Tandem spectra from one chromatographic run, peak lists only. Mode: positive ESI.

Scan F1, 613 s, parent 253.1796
93.0702|6% 95.0855|6% 105.0700|10% 107.0855|5% 109.0648|6% 109.1011|5% 119.0855|10% 133.1014|6% 137.0965|6% 147.0800|4% 161.1329|14% 165.0912|100% 179.1069|12% 184.8890|6% 193.1221|5% 193.1583|6% 197.1172|19% 207.1382|17% 208.1460|37% 221.1541|22% 253.1798|93%

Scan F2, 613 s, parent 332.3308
91.0543|9% 119.0856|100% 149.0600|5% 170.0965|15% 171.1043|7% 212.2374|17% 332.3313|70%

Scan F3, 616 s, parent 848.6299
99.0806|5% 115.0752|17% 117.0910|100% 175.1329|32% 233.1739|11%

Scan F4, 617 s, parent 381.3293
113.0164|2% 129.0479|14% 131.0272|2% 145.0430|16% 307.1506|1% 347.2885|3% 363.3203|7% 365.2993|4% 381.3301|100%

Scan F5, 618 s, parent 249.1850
118.0778|36% 124.0871|10% 125.0903|5% 133.0644|5% 133.1015|15% 145.1010|7% 150.0677|100% 160.1249|58% 161.0964|84% 162.0428|6% 176.1201|15% 249.1852|31%

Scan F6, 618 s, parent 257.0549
120.0764|5% 176.1392|5% 199.9893|51% 200.9927|100% 257.0552|67%

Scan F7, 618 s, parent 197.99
115.9641|13% 118.0650|8% 119.0731|65% 197.9914|100%

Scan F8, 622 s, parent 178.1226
91.0543|13% 119.0493|41% 178.1227|100%

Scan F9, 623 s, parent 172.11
89.0711|3% 130.0611|33% 157.0886|21% 172.1122|100%

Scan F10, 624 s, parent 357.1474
83.0856|4% 90.9768|3% 111.0819|3% 133.0649|3% 184.0759|4% 184.8876|3% 249.0825|3% 296.2944|5% 303.7238|3% 321.2607|6% 325.1763|4% 329.2001|4% 339.2294|14% 357.1479|100%

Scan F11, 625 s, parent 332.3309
91.0544|40% 119.0858|6% 171.1045|3% 240.2689|23% 332.3313|100%

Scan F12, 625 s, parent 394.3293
91.9271|4% 108.9586|3% 158.9657|3% 304.2616|28% 328.2445|4% 394.3294|100%

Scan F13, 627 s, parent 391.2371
149.0235|100% 158.0966|7% 167.0338|13% 190.1226|18% 218.1179|9% 359.2149|10% 373.1907|9% 391.2430|49%

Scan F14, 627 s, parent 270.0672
119.0729|5% 199.9892|100% 270.0673|35%

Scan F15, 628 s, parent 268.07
90.9767|48% 158.9644|15% 197.9913|100% 268.0694|41%

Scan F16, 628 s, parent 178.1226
91.0543|13% 119.0492|42% 178.1226|100%

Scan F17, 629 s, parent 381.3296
113.0165|2% 129.0479|14% 131.0273|3% 145.0429|18% 147.0221|1% 347.2879|2% 363.3192|7% 365.2990|3% 381.3300|100%

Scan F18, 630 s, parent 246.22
190.1592|100% 246.2214|56%

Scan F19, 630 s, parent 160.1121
95.9888|2% 113.0056|2% 118.0653|9% 131.0733|3% 143.1100|2% 144.0806|3% 145.0885|21% 160.1122|100%

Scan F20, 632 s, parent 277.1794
97.0648|5% 119.0855|5% 133.1011|4% 135.0807|4% 147.0804|8% 157.1012|4% 161.0962|44% 175.1116|3% 177.1275|3% 179.1065|7% 203.1432|74% 217.1590|16% 221.1175|33% 235.1692|4% 245.1534|6% 277.1794|100%

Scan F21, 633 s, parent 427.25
205.1229|4% 307.2026|42% 359.1454|32% 367.2250|100% 427.2455|23%

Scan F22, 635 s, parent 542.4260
85.1013|17% 87.0443|5% 89.0599|100% 117.0912|5% 133.0861|64% 177.1122|20% 243.2322|5% 287.2583|4% 371.2285|12% 525.4008|10%

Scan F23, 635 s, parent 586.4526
85.1013|20% 87.0443|6% 89.0599|100% 99.1170|4% 117.0913|8% 133.0860|56% 177.1124|19% 184.8885|4% 221.1379|6% 243.2317|4% 287.2584|6% 415.2534|7% 569.4294|6%

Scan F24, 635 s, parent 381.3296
113.0168|1% 129.0479|14% 131.0272|2% 145.0429|15% 268.1982|2% 347.2874|3% 363.3201|7% 365.2986|3% 381.3300|100%

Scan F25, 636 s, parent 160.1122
118.0652|13% 130.0651|2% 131.0730|3% 132.0809|2% 144.0808|4% 145.0887|24% 160.1122|100%

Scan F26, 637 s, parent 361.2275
160.1123|68% 188.1071|100% 346.2004|8% 361.2279|58%

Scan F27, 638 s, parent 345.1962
76.0395|1% 80.9480|1% 90.9766|1% 109.1010|1% 113.0589|1% 121.1013|1% 147.1166|1% 157.0892|1% 160.1118|1% 315.1489|11% 317.2003|3% 330.1724|5% 334.0142|1% 345.1966|100%

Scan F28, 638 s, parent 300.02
158.0966|61% 173.1200|100% 244.0157|5% 300.0240|63%

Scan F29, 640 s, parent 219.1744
82.9451|17% 90.9766|6% 121.1010|1% 161.1320|1% 203.1430|16% 219.1738|100%

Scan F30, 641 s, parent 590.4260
85.1013|22% 87.0442|10% 89.0598|100% 121.0641|17% 131.0701|5% 133.0860|77% 147.0804|9% 165.0916|8% 170.1482|5% 177.1121|22% 191.1071|5% 247.2058|33% 291.2318|40% 382.1601|5% 402.1440|5% 447.2571|9% 544.7900|6% 573.4006|21%

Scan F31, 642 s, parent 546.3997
85.1013|22% 87.0441|9% 89.0599|100% 121.0648|35% 133.0860|69% 147.0799|9% 149.0962|10% 165.0913|33% 177.1119|22% 209.1166|14% 247.2057|26% 291.2312|42% 335.2581|15% 403.2328|29% 529.3737|28%

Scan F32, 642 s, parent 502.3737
85.1013|22% 87.0442|9% 89.0598|100% 93.0699|7% 121.0648|57% 133.0859|77% 147.0804|13% 165.0910|43% 177.1125|20% 209.1178|16% 247.2059|27% 271.1538|8% 291.2313|48% 359.2067|58% 485.3481|41%

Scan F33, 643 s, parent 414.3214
85.1013|22% 89.0598|47% 93.0701|7% 121.0649|72% 133.0860|23% 147.0802|4% 165.0912|43% 177.1124|6% 183.1017|5% 209.1172|12% 247.2054|6% 271.1538|100% 291.2314|7% 346.2419|9% 397.2945|9%

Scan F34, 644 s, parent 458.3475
85.1013|23% 89.0598|82% 93.0699|9% 121.0649|70% 133.0860|63% 147.0804|7% 149.0961|10% 165.0911|49% 177.1126|12% 209.1174|22% 247.2062|25% 291.2309|20% 315.1802|100% 357.1472|15% 441.3214|29%

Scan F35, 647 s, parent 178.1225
91.0544|12% 119.0493|44% 178.1226|100%

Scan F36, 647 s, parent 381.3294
95.0159|1% 113.0165|2% 129.0478|13% 131.0273|3% 145.0428|15% 147.0221|1% 184.8887|1% 347.2892|3% 363.3193|7% 365.2997|3% 381.3299|100%

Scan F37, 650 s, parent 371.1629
184.8889|19% 371.1632|100%

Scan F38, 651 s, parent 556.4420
85.1014|15% 87.0442|9% 89.0599|100% 117.0911|6% 133.0860|56% 177.1124|19% 257.2478|7% 301.2731|5% 371.2276|7% 447.3487|4% 539.4162|10%

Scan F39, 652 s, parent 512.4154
85.1014|16% 87.0443|4% 89.0598|100% 117.0911|5% 133.0860|57% 177.1123|18% 257.2473|6% 301.2728|4% 327.2010|13% 495.3900|15%

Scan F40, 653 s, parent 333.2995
85.1013|64% 89.0598|100% 91.0544|6% 107.0703|6% 133.0860|20% 151.0966|59%

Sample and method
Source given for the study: environmental samples
Instrument: Q Exactive
Setting: coral reef
Material: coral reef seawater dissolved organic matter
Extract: PPL solid phase extraction
Title: Coral Reef DOM - HRAMP
Accession: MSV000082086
